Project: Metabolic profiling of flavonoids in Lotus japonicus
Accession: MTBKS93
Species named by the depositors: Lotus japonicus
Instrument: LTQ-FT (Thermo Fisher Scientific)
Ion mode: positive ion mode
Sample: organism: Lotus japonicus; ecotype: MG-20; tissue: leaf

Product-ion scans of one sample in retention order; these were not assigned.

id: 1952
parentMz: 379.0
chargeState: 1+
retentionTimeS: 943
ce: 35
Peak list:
#1 309.9 ... 1000
#2 311.0 ... 145
#3 312.0 ... 302
$$$$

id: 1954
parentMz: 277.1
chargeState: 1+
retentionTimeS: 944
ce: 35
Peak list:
#1 87.1 ... 46
#2 115.0 ... 1000
#3 237.0 ... 60
$$$$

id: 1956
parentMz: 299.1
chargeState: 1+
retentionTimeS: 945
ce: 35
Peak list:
#1 119.0 ... 296
#2 136.1 ... 104
#3 137.1 ... 336
#4 180.0 ... 203
#5 185.1 ... 1000
#6 186.0 ... 132
#7 239.4 ... 221
#8 272.4 ... 85
#9 279.6 ... 87
#10 280.9 ... 198
$$$$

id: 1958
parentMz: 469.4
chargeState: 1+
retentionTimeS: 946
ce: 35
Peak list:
#1 235.2 ... 1000
#2 340.2 ... 340
#3 341.2 ... 141
#4 374.1 ... 419
#5 423.1 ... 179
#6 425.0 ... 178
#7 427.9 ... 154
#8 428.8 ... 297
#9 450.9 ... 271
#10 452.9 ... 262
$$$$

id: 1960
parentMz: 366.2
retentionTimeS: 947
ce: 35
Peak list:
#1 236.2 ... 1000
#2 237.1 ... 47
#3 348.2 ... 103
$$$$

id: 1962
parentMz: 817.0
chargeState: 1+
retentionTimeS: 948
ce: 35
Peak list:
#1 344.0 ... 106
#2 346.0 ... 117
#3 438.1 ... 415
#4 439.1 ... 94
#5 440.0 ... 1000
#6 441.0 ... 118
#7 442.1 ... 413
#8 443.1 ... 85
#9 457.7 ... 106
#10 534.0 ... 164
$$$$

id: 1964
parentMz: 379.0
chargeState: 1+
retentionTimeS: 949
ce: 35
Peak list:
#1 310.0 ... 1000
#2 311.0 ... 128
#3 312.0 ... 289
$$$$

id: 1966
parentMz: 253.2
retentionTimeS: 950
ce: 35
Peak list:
#1 207.1 ... 1000
#2 208.1 ... 137
$$$$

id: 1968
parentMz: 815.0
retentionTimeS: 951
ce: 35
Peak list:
#1 344.0 ... 166
#2 346.0 ... 154
#3 438.0 ... 999
#4 439.0 ... 159
#5 440.0 ... 1000
#6 441.0 ... 111
#7 442.0 ... 176
#8 532.0 ... 182
#9 533.8 ... 192
#10 804.2 ... 108
$$$$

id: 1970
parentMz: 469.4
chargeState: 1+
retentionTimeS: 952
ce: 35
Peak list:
#1 235.1 ... 1000
#2 279.1 ... 255
#3 374.1 ... 316
#4 408.9 ... 443
#5 423.1 ... 289
#6 425.2 ... 291
#7 428.1 ... 347
#8 428.9 ... 394
#9 451.1 ... 546
#10 451.9 ... 347
$$$$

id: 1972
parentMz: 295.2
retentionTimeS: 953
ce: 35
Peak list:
#1 249.0 ... 1000
#2 250.1 ... 154
#3 278.2 ... 95
$$$$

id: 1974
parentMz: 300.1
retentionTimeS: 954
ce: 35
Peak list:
#1 185.1 ... 1000
#2 193.2 ... 163
#3 255.0 ... 137
#4 259.1 ... 119
#5 273.3 ... 570
#6 278.6 ... 110
#7 281.2 ... 255
#8 282.1 ... 220
#9 283.2 ... 526
#10 289.7 ... 122
$$$$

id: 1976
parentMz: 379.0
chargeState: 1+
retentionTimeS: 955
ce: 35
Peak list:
#1 309.9 ... 1000
#2 310.9 ... 134
#3 311.9 ... 293
$$$$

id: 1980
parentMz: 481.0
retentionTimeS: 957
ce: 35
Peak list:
#1 438.0 ... 152
#2 439.0 ... 123
#3 440.0 ... 1000
#4 441.1 ... 149
#5 456.7 ... 37
#6 457.5 ... 154
$$$$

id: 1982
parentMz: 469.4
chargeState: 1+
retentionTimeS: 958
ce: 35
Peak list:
#1 235.2 ... 1000
#2 279.2 ... 437
#3 297.1 ... 221
#4 330.9 ... 208
#5 424.1 ... 152
#6 428.0 ... 174
#7 429.0 ... 215
#8 451.1 ... 276
#9 451.9 ... 299
#10 453.0 ... 422
$$$$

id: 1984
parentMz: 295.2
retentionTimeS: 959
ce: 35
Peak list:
#1 249.0 ... 1000
#2 250.1 ... 115
#3 278.1 ... 153
$$$$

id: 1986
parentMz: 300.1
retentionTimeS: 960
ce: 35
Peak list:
#1 185.1 ... 1000
#2 193.3 ... 176
#3 255.1 ... 179
#4 257.9 ... 203
#5 259.0 ... 167
#6 273.2 ... 687
#7 278.3 ... 162
#8 280.6 ... 148
#9 281.2 ... 206
#10 283.2 ... 446
$$$$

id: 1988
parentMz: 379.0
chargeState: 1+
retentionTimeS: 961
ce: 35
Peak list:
#1 310.0 ... 1000
#2 311.0 ... 108
#3 311.9 ... 279
$$$$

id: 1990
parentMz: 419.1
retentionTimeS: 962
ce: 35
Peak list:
#1 217.2 ... 264
#2 234.1 ... 729
#3 252.2 ... 236
#4 296.2 ... 285
#5 314.0 ... 269
#6 355.0 ... 469
#7 383.2 ... 263
#8 400.2 ... 806
#9 401.2 ... 772
#10 402.1 ... 1000
$$$$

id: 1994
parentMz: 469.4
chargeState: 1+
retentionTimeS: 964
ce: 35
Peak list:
#1 235.3 ... 1000
#2 237.2 ... 234
#3 279.2 ... 359
#4 297.0 ... 297
#5 374.2 ... 251
#6 423.0 ... 283
#7 427.9 ... 302
#8 429.0 ... 225
#9 451.1 ... 528
#10 452.0 ... 276
$$$$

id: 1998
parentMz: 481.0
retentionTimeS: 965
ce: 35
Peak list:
#1 438.0 ... 200
#2 439.0 ... 134
#3 440.0 ... 1000
#4 440.9 ... 176
#5 456.6 ... 35
#6 457.6 ... 142
$$$$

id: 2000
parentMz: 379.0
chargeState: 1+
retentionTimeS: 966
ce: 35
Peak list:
#1 309.9 ... 1000
#2 310.9 ... 130
#3 312.0 ... 276
$$$$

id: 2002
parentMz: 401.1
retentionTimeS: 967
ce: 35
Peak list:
#1 137.0 ... 1000
#2 269.1 ... 123
#3 286.2 ... 148
#4 287.2 ... 60
#5 304.3 ... 99
#6 307.2 ... 257
#7 354.1 ... 62
#8 355.0 ... 133
#9 382.1 ... 69
#10 383.2 ... 105
$$$$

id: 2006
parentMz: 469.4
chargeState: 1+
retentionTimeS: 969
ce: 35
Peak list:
#1 235.2 ... 1000
#2 237.0 ... 165
#3 297.0 ... 194
#4 387.1 ... 307
#5 388.0 ... 172
#6 423.2 ... 262
#7 425.2 ... 262
#8 428.3 ... 219
#9 451.2 ... 290
#10 453.2 ... 219
$$$$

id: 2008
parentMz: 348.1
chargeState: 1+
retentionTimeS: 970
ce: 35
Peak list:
#1 123.0 ... 165
#2 151.0 ... 230
#3 169.0 ... 1000
#4 170.1 ... 73
#5 180.1 ... 105
#6 186.1 ... 92
#7 235.1 ... 38
#8 303.2 ... 57
#9 330.3 ... 52
#10 330.9 ... 70
$$$$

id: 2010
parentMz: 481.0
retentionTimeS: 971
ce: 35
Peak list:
#1 437.9 ... 232
#2 439.0 ... 117
#3 439.9 ... 1000
#4 440.9 ... 158
#5 455.6 ... 32
#6 456.7 ... 36
#7 457.5 ... 158
$$$$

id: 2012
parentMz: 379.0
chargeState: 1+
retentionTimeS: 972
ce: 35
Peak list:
#1 310.0 ... 1000
#2 311.0 ... 128
#3 311.9 ... 280
$$$$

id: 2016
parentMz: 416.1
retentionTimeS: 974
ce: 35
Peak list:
#1 135.0 ... 63
#2 152.1 ... 1000
#3 153.1 ... 48
#4 369.0 ... 59
$$$$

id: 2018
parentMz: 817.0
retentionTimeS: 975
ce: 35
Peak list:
#1 344.0 ... 120
#2 346.0 ... 162
#3 348.1 ... 88
#4 438.0 ... 421
#5 439.2 ... 161
#6 440.0 ... 1000
#7 441.0 ... 146
#8 441.9 ... 470
#9 457.8 ... 94
#10 534.0 ... 181
$$$$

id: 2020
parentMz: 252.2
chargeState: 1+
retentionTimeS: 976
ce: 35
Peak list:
#1 207.1 ... 1000
#2 208.1 ... 109
$$$$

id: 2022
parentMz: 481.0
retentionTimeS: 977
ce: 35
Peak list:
#1 438.0 ... 243
#2 439.0 ... 122
#3 440.0 ... 1000
#4 441.0 ... 153
#5 455.5 ... 41
#6 456.7 ... 37
#7 457.5 ... 142
$$$$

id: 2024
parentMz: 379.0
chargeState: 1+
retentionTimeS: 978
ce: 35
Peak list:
#1 309.9 ... 1000
#2 310.9 ... 151
#3 311.9 ... 292
$$$$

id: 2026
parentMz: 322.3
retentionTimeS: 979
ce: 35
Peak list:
#1 130.1 ... 314
#2 193.0 ... 916
#3 249.0 ... 523
#4 256.8 ... 394
#5 275.0 ... 393
#6 280.9 ... 571
#7 303.1 ... 1000
#8 304.2 ... 475
#9 305.1 ... 342
#10 312.4 ... 361
$$$$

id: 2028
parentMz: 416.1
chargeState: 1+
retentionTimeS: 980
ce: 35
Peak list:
#1 135.0 ... 61
#2 152.1 ... 1000
#3 153.1 ... 40
$$$$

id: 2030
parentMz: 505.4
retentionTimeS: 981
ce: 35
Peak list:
#1 271.2 ... 1000
#2 437.9 ... 464
#3 458.2 ... 187
#4 459.2 ... 231
#5 463.0 ... 994
#6 464.0 ... 273
#7 465.1 ... 512
#8 486.3 ... 247
#9 487.1 ... 305
#10 488.4 ... 179
$$$$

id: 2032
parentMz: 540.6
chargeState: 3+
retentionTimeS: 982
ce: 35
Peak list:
#1 491.4 ... 116
#2 497.9 ... 43
#3 509.7 ... 100
#4 525.6 ... 46
#5 736.6 ... 1000
$$$$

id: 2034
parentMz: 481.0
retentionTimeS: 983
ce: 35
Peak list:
#1 438.0 ... 264
#2 439.2 ... 171
#3 440.0 ... 1000
#4 441.0 ... 160
#5 455.6 ... 38
#6 457.0 ... 91
#7 457.7 ... 100
$$$$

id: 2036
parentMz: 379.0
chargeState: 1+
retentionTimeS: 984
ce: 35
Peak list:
#1 309.9 ... 1000
#2 311.0 ... 144
#3 312.0 ... 323
$$$$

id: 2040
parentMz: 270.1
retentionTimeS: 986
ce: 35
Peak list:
#1 185.2 ... 245
#2 197.6 ... 85
#3 228.4 ... 185
#4 236.8 ... 207
#5 243.1 ... 1000
#6 244.3 ... 63
#7 249.2 ... 74
#8 251.1 ... 75
#9 252.0 ... 78
#10 253.1 ... 121
$$$$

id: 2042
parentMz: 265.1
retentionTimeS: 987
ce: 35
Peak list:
#1 145.0 ... 182
#2 163.0 ... 460
#3 180.0 ... 921
#4 202.1 ... 70
#5 219.1 ... 56
#6 221.0 ... 77
#7 237.9 ... 94
#8 247.0 ... 142
#9 248.1 ... 1000
#10 249.1 ... 65
$$$$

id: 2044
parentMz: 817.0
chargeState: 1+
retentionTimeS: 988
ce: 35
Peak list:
#1 242.0 ... 73
#2 344.0 ... 106
#3 346.0 ... 139
#4 437.9 ... 424
#5 439.2 ... 149
#6 440.0 ... 1000
#7 441.0 ... 184
#8 442.0 ... 377
#9 457.6 ... 83
#10 533.9 ... 109
$$$$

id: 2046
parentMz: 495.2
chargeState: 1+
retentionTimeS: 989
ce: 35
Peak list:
#1 247.0 ... 155
#2 325.0 ... 706
#3 370.2 ... 400
#4 371.3 ... 213
#5 372.2 ... 207
#6 408.9 ... 248
#7 409.8 ... 1000
#8 448.1 ... 150
#9 476.1 ... 352
#10 477.2 ... 259
$$$$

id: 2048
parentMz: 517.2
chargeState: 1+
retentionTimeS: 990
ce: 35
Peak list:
#1 270.1 ... 1000
#2 391.8 ... 101
#3 392.5 ... 96
#4 393.3 ... 42
$$$$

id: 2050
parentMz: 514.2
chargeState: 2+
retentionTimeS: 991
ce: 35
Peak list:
#1 267.2 ... 58
#2 390.6 ... 1000
$$$$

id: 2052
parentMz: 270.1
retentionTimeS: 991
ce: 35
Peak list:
#1 185.0 ... 296
#2 212.1 ... 45
#3 226.4 ... 101
#4 228.6 ... 40
#5 243.1 ... 1000
#6 244.2 ... 134
#7 248.5 ... 35
#8 253.0 ... 100
$$$$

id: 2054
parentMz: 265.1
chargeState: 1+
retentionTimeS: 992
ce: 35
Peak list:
#1 145.0 ... 181
#2 162.3 ... 55
#3 162.9 ... 435
#4 180.1 ... 904
#5 181.2 ... 41
#6 221.0 ... 69
#7 248.0 ... 1000
#8 249.1 ... 70
$$$$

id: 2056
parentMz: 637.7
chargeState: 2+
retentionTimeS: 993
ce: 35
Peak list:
#1 267.2 ... 69
#2 390.5 ... 856
#3 513.9 ... 1000
#4 555.4 ... 41
#5 581.2 ... 46
$$$$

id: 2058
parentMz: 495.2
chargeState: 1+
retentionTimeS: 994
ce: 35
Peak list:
#1 324.8 ... 106
#2 370.2 ... 441
#3 389.8 ... 104
#4 409.0 ... 335
#5 411.1 ... 127
#6 438.0 ... 163
#7 448.0 ... 213
#8 475.9 ... 1000
#9 477.3 ... 259
#10 478.4 ... 199
$$$$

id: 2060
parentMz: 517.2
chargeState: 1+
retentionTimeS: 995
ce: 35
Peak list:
#1 270.1 ... 1000
#2 391.3 ... 47
#3 392.3 ... 114
#4 393.1 ... 86
$$$$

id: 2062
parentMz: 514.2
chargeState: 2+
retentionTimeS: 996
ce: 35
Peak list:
#1 267.1 ... 31
#2 390.6 ... 1000
$$$$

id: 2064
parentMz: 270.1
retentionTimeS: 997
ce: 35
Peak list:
#1 185.1 ... 347
#2 212.2 ... 53
#3 225.3 ... 80
#4 226.5 ... 68
#5 227.4 ... 67
#6 240.5 ... 87
#7 241.3 ... 71
#8 243.1 ... 1000
#9 244.2 ... 154
#10 253.0 ... 283
$$$$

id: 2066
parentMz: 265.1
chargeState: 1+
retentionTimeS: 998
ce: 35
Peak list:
#1 144.9 ... 186
#2 162.9 ... 644
#3 180.1 ... 937
#4 219.1 ... 43
#5 220.8 ... 94
#6 238.0 ... 30
#7 247.6 ... 180
#8 248.2 ... 1000
#9 249.3 ... 75
$$$$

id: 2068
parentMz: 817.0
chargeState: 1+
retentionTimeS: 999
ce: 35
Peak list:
#1 343.9 ... 98
#2 346.0 ... 160
#3 438.0 ... 413
#4 439.0 ... 88
#5 439.9 ... 1000
#6 441.0 ... 191
#7 441.9 ... 358
#8 457.5 ... 75
#9 532.0 ... 57
#10 534.0 ... 133
$$$$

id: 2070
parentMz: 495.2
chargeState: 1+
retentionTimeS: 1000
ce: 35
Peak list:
#1 325.0 ... 748
#2 370.0 ... 415
#3 370.8 ... 473
#4 372.0 ... 394
#5 409.0 ... 241
#6 409.9 ... 1000
#7 448.0 ... 218
#8 475.6 ... 272
#9 476.3 ... 399
#10 477.4 ... 202
$$$$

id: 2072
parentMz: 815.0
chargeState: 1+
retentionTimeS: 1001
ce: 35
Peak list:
#1 343.9 ... 174
#2 346.0 ... 159
#3 438.0 ... 992
#4 439.1 ... 159
#5 439.9 ... 1000
#6 440.9 ... 108
#7 441.9 ... 217
#8 457.6 ... 116
#9 531.9 ... 139
#10 534.0 ... 152
$$$$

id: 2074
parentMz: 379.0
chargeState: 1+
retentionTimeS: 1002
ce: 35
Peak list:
#1 310.0 ... 1000
#2 311.0 ... 128
#3 312.0 ... 298
$$$$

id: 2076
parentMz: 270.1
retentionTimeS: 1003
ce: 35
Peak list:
#1 185.1 ... 674
#2 223.7 ... 141
#3 225.2 ... 139
#4 226.3 ... 627
#5 237.1 ... 152
#6 243.1 ... 1000
#7 251.4 ... 256
#8 252.1 ... 430
#9 253.0 ... 216
#10 260.8 ... 182
$$$$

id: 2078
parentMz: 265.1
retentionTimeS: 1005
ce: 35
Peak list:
#1 163.0 ... 256
#2 180.1 ... 679
#3 181.2 ... 168
#4 191.9 ... 275
#5 202.0 ... 455
#6 223.0 ... 487
#7 238.1 ... 632
#8 247.1 ... 288
#9 248.2 ... 783
#10 249.1 ... 1000
$$$$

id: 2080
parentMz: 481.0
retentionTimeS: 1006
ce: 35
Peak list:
#1 438.0 ... 199
#2 439.2 ... 179
#3 440.0 ... 1000
#4 441.0 ... 167
#5 456.0 ... 32
#6 457.4 ... 168
$$$$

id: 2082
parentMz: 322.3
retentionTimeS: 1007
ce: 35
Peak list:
#1 130.1 ... 270
#2 193.0 ... 1000
#3 249.0 ... 553
#4 256.7 ... 455
#5 280.0 ... 465
#6 281.0 ... 678
#7 301.4 ... 385
#8 303.1 ... 472
#9 304.1 ... 477
#10 305.2 ... 374
$$$$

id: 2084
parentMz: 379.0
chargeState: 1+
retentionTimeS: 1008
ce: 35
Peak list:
#1 309.9 ... 1000
#2 310.9 ... 152
#3 312.0 ... 288
$$$$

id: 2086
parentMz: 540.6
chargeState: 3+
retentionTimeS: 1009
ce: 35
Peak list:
#1 411.1 ... 91
#2 491.4 ... 120
#3 497.8 ... 63
#4 509.8 ... 80
#5 525.4 ... 64
#6 582.8 ... 38
#7 679.9 ... 39
#8 680.5 ... 31
#9 736.5 ... 1000
#10 737.5 ... 202
$$$$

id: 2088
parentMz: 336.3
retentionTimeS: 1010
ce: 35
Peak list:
#1 130.2 ... 329
#2 173.0 ... 74
#3 207.2 ... 73
#4 249.1 ... 1000
#5 250.1 ... 67
#6 291.0 ... 379
#7 293.8 ... 90
#8 294.9 ... 96
#9 296.0 ... 66
#10 317.2 ... 65
$$$$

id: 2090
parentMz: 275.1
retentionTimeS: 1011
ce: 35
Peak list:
#1 217.1 ... 280
#2 229.1 ... 1000
#3 230.2 ... 249
#4 232.9 ... 489
#5 234.0 ... 388
#6 235.0 ... 488
#7 245.9 ... 390
#8 256.1 ... 240
#9 257.1 ... 732
#10 258.2 ... 386
$$$$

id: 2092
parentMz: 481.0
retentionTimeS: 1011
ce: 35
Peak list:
#1 438.0 ... 186
#2 439.0 ... 126
#3 440.0 ... 1000
#4 441.0 ... 152
#5 456.8 ... 42
#6 457.5 ... 141
$$$$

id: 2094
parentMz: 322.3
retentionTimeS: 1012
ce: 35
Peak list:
#1 193.2 ... 1000
#2 249.1 ... 539
#3 256.8 ... 311
#4 276.9 ... 377
#5 280.0 ... 501
#6 281.0 ... 609
#7 303.2 ... 362
#8 304.1 ... 392
#9 305.1 ... 410
#10 312.5 ... 365
$$$$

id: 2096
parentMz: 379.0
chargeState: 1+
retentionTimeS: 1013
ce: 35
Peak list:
#1 309.9 ... 1000
#2 311.0 ... 148
#3 312.0 ... 292
$$$$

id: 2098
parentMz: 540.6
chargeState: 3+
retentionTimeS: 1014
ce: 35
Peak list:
#1 411.2 ... 38
#2 491.4 ... 216
#3 497.7 ... 39
#4 509.8 ... 180
#5 525.6 ... 98
#6 626.4 ... 39
#7 680.0 ... 92
#8 736.3 ... 1000
#9 737.0 ... 811
#10 737.9 ... 44
$$$$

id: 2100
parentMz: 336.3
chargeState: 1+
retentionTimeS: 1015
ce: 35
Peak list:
#1 130.1 ... 99
#2 173.0 ... 50
#3 249.0 ... 1000
#4 250.1 ... 88
#5 291.1 ... 53
$$$$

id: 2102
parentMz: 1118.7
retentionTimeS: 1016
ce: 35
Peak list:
#1 610.4 ... 74
#2 666.2 ... 74
#3 801.4 ... 60
#4 985.2 ... 65
#5 1058.3 ... 92
#6 1060.1 ... 63
#7 1060.9 ... 86
#8 1083.3 ... 83
#9 1101.4 ... 1000
#10 1102.3 ... 73
$$$$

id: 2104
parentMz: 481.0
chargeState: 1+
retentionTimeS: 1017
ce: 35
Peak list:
#1 438.0 ... 144
#2 439.0 ... 130
#3 440.0 ... 1000
#4 441.1 ... 167
#5 456.9 ... 37
#6 457.5 ... 125
$$$$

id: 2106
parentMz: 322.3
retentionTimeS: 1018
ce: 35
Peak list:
#1 193.1 ... 1000
#2 249.1 ... 878
#3 275.1 ... 458
#4 279.9 ... 550
#5 281.1 ... 754
#6 282.2 ... 490
#7 302.9 ... 382
#8 304.2 ... 374
#9 305.2 ... 403
#10 313.3 ... 362
$$$$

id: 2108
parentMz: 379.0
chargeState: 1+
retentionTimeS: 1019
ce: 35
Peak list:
#1 310.0 ... 1000
#2 311.1 ... 152
#3 312.1 ... 271
$$$$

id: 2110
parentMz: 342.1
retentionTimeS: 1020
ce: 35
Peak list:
#1 103.1 ... 113
#2 145.0 ... 80
#3 162.9 ... 1000
#4 274.1 ... 111
#5 301.0 ... 32
#6 323.1 ... 57
#7 324.6 ... 175
$$$$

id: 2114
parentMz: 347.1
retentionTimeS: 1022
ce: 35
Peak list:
#1 185.1 ... 1000
#2 186.2 ... 52
#3 232.0 ... 43
#4 301.1 ... 39
#5 302.2 ... 33
#6 305.2 ... 33
#7 305.9 ... 41
#8 328.0 ... 34
#9 329.1 ... 47
$$$$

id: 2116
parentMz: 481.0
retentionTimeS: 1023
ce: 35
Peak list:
#1 438.0 ... 248
#2 439.0 ... 119
#3 440.0 ... 1000
#4 441.0 ... 166
#5 455.5 ... 48
#6 457.4 ... 154
$$$$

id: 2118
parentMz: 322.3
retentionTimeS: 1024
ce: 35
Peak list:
#1 193.1 ... 1000
#2 249.1 ... 572
#3 256.7 ... 462
#4 275.1 ... 396
#5 279.9 ... 550
#6 281.1 ... 749
#7 303.0 ... 523
#8 304.9 ... 306
#9 312.2 ... 314
#10 313.2 ... 339
$$$$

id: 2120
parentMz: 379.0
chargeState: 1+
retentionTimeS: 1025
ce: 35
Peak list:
#1 309.9 ... 1000
#2 310.9 ... 146
#3 312.0 ... 279
$$$$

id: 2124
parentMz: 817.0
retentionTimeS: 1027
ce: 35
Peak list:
#1 344.0 ... 107
#2 346.0 ... 180
#3 438.0 ... 426
#4 439.1 ... 86
#5 440.0 ... 1000
#6 441.0 ... 157
#7 442.0 ... 372
#8 457.7 ... 78
#9 532.0 ... 73
#10 533.9 ... 125
$$$$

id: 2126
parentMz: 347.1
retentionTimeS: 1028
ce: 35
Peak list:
#1 136.1 ... 70
#2 185.0 ... 1000
#3 186.0 ... 71
#4 232.1 ... 52
#5 287.3 ... 55
#6 301.1 ... 88
#7 305.0 ... 71
#8 306.0 ... 137
#9 328.1 ... 51
#10 329.0 ... 99
$$$$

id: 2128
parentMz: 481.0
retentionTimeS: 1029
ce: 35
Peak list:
#1 438.0 ... 172
#2 439.3 ... 211
#3 440.0 ... 1000
#4 441.0 ... 206
#5 457.4 ... 191
#6 458.7 ... 32
$$$$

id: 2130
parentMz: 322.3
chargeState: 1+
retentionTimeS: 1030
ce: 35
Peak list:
#1 193.1 ... 1000
#2 249.0 ... 943
#3 254.1 ... 347
#4 256.6 ... 344
#5 275.1 ... 435
#6 280.1 ... 414
#7 281.0 ... 761
#8 303.1 ... 797
#9 304.1 ... 453
#10 305.0 ... 410
$$$$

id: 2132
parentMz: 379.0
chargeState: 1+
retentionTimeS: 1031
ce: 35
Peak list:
#1 310.0 ... 1000
#2 311.0 ... 123
#3 312.0 ... 332
$$$$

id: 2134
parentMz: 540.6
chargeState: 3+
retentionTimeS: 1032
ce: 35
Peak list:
#1 491.4 ... 134
#2 497.9 ... 43
#3 509.7 ... 125
#4 525.7 ... 83
#5 679.8 ... 42
#6 736.5 ... 1000
#7 737.4 ... 197
$$$$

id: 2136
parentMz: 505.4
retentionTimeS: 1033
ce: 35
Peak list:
#1 259.3 ... 131
#2 271.3 ... 1000
#3 389.2 ... 347
#4 438.0 ... 137
#5 457.5 ... 133
#6 458.7 ... 187
#7 460.1 ... 383
#8 462.8 ... 174
#9 486.2 ... 280
#10 487.1 ... 284
$$$$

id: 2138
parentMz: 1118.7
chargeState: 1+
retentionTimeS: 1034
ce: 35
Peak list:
#1 647.7 ... 49
#2 667.1 ... 48
#3 914.3 ... 57
#4 937.8 ... 78
#5 977.4 ... 60
#6 1019.7 ... 60
#7 1075.8 ... 61
#8 1081.7 ... 64
#9 1099.1 ... 52
#10 1101.5 ... 1000
$$$$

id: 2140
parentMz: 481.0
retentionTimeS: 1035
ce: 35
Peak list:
#1 438.0 ... 276
#2 439.0 ... 147
#3 440.0 ... 1000
#4 441.0 ... 171
#5 455.4 ... 48
#6 456.8 ... 41
#7 457.6 ... 132
$$$$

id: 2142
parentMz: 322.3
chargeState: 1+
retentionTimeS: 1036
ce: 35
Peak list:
#1 193.1 ... 1000
#2 249.1 ... 942
#3 277.1 ... 282
#4 280.0 ... 636
#5 281.0 ... 821
#6 281.8 ... 360
#7 302.3 ... 359
#8 303.1 ... 526
#9 304.1 ... 470
#10 305.0 ... 567
$$$$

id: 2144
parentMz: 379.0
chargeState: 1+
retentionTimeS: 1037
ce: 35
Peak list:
#1 309.9 ... 1000
#2 310.9 ... 150
#3 311.9 ... 306
$$$$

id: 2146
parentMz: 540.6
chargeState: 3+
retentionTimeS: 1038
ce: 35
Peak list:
#1 491.3 ... 172
#2 509.7 ... 92
#3 525.7 ... 66
#4 680.1 ... 46
#5 736.6 ... 1000
#6 737.3 ... 188
#7 737.9 ... 39
$$$$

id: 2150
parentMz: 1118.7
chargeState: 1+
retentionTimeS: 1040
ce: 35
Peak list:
#1 841.5 ... 40
#2 937.9 ... 33
#3 986.6 ... 35
#4 1014.9 ... 33
#5 1034.7 ... 45
#6 1043.4 ... 34
#7 1059.6 ... 34
#8 1075.4 ... 60
#9 1082.1 ... 38
#10 1101.4 ... 1000
$$$$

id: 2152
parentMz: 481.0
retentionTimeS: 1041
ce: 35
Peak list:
#1 438.0 ... 241
#2 439.2 ... 201
#3 440.0 ... 1000
#4 441.0 ... 166
#5 456.7 ... 49
#6 457.5 ... 130
$$$$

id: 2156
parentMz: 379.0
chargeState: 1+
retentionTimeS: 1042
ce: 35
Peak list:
#1 309.9 ... 1000
#2 310.9 ... 143
#3 312.0 ... 296
$$$$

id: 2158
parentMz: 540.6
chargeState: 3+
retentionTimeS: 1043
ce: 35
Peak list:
#1 456.1 ... 53
#2 491.4 ... 259
#3 497.6 ... 53
#4 509.6 ... 134
#5 525.6 ... 95
#6 582.9 ... 58
#7 679.9 ... 88
#8 736.3 ... 1000
#9 737.0 ... 971
#10 737.9 ... 37
$$$$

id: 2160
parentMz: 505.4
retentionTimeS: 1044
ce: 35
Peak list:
#1 271.3 ... 1000
#2 342.1 ... 81
#3 389.1 ... 89
#4 438.0 ... 309
#5 458.9 ... 90
#6 460.2 ... 313
#7 469.7 ... 80
#8 486.0 ... 155
#9 487.0 ... 249
#10 488.0 ... 147
$$$$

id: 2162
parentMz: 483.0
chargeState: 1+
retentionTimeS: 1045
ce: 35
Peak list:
#1 440.0 ... 1000
#2 441.0 ... 329
#3 441.9 ... 991
#4 442.9 ... 162
#5 457.6 ... 135
#6 458.9 ... 86
#7 459.7 ... 152
$$$$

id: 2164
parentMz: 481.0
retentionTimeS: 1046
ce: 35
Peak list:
#1 438.0 ... 180
#2 439.1 ... 185
#3 439.9 ... 1000
#4 440.9 ... 176
#5 456.7 ... 43
#6 457.6 ... 149
$$$$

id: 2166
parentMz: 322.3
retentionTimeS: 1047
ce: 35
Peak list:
#1 193.1 ... 1000
#2 249.1 ... 690
#3 256.7 ... 271
#4 279.3 ... 283
#5 280.1 ... 462
#6 281.1 ... 695
#7 301.6 ... 307
#8 303.1 ... 501
#9 304.1 ... 526
#10 305.2 ... 599
$$$$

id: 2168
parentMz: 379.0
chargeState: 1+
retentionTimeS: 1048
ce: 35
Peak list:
#1 309.9 ... 1000
#2 311.0 ... 145
#3 312.0 ... 274
$$$$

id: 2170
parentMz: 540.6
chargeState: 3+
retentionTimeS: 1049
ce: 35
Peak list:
#1 491.3 ... 140
#2 498.0 ... 45
#3 509.7 ... 91
#4 525.8 ... 80
#5 582.9 ... 40
#6 680.0 ... 51
#7 736.6 ... 1000
#8 737.5 ... 171
$$$$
